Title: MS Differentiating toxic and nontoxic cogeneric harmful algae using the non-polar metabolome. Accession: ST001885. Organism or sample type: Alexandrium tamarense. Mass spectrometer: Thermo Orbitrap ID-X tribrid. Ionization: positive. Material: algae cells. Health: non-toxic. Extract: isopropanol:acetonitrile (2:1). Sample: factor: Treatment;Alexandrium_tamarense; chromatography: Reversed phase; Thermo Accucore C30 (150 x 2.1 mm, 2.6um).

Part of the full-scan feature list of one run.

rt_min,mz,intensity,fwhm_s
3.42,442.473,3.9e6,5
3.46,774.588,1.9e7,3
3.47,799.619,1.0e7,4
3.48,824.604,1.6e7,3
3.48,764.604,6.1e6,4
3.48,760.573,3.9e6,3
3.50,650.478,3.9e6,4
3.50,784.524,1.5e8,4
3.50,772.573,4.2e7,5
3.50,1585.067,4.4e6,4
3.52,830.614,2.5e7,3
3.53,602.499,1.2e8,4
3.54,786.588,4.9e7,3
3.58,1094.683,4.9e6,4
3.59,814.619,1.2e9,4
3.59,730.583,1.6e8,4
3.60,490.447,4.2e6,4
3.61,900.560,9.1e6,4
3.62,774.588,2.0e7,4
3.63,742.547,3.0e7,3
3.63,747.502,1.0e7,4
3.63,752.567,7.7e6,4
3.63,531.408,6.3e6,4
3.63,576.466,4.2e6,4
3.64,714.588,1.9e7,4
3.68,750.588,3.1e7,4
3.71,676.494,5.1e6,4
3.73,1144.699,6.5e6,4
3.76,816.634,1.1e7,3
3.79,628.494,5.0e6,3
3.80,822.585,7.2e6,9
3.81,1070.683,6.4e6,4
3.84,1600.200,8.3e7,4
3.84,800.604,2.3e9,6
3.88,700.572,4.6e7,4
3.88,809.588,2.1e7,7
3.88,396.420,4.1e6,4
3.89,698.499,4.8e6,4
3.90,826.619,1.2e7,4
3.91,678.509,7.7e6,4
